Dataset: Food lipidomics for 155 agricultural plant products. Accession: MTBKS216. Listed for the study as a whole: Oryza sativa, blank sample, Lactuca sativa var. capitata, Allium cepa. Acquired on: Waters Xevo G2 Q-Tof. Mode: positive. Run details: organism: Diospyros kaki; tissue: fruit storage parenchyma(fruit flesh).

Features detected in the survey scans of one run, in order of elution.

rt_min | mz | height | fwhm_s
9.56 | 149.020 | 4.5e2 | 1
9.57 | 1004.817 | 2.4e2 | 4
9.57 | 111.092 | 4.3e2 | 4
9.57 | 129.102 | 3.2e2 | 4
9.57 | 1015.793 | 2.3e2 | 3
9.58 | 761.623 | 3.0e2 | 2
9.59 | 1076.868 | 3.8e2 | 1
9.59 | 930.852 | 2.4e2 | 2
9.60 | 151.125 | 3.8e2 | 3
9.60 | 139.117 | 3.1e2 | 2
9.60 | 156.140 | 2.3e2 | 3
9.60 | 892.817 | 5.0e2 | 1
9.60 | 171.148 | 4.4e2 | 7
9.60 | 866.813 | 3.0e2 | 2
9.60 | 183.149 | 5.9e2 | 4
9.60 | 207.158 | 2.8e2 | 4
9.60 | 1076.839 | 2.3e2 | 2
9.61 | 167.028 | 4.5e2 | 2
9.61 | 1049.831 | 2.7e2 | 2
9.61 | 1365.434 | 2.7e2 | 2
9.61 | 1006.839 | 2.3e2 | 3
9.62 | 535.429 | 3.5e2 | 2
9.62 | 114.089 | 4.0e2 | 2
9.63 | 427.361 | 6.9e2 | 2
9.63 | 128.110 | 5.6e2 | 1
9.63 | 129.105 | 3.4e2 | 3
9.63 | 338.336 | 3.1e2 | 3
9.63 | 810.761 | 2.6e2 | 1
9.63 | 171.152 | 4.3e2 | 2
9.63 | 301.213 | 4.2e2 | 6
9.63 | 761.620 | 4.1e2 | 4
9.63 | 956.902 | 2.6e2 | 1
9.63 | 1017.798 | 2.6e2 | 2
9.64 | 392.297 | 5.0e2 | 1
9.64 | 279.161 | 4.2e2 | 3
9.64 | 301.218 | 4.1e2 | 4
9.64 | 155.116 | 3.1e2 | 1
9.65 | 114.093 | 3.8e2 | 1
9.65 | 1005.809 | 3.7e2 | 2
9.65 | 190.951 | 7.5e2 | 4
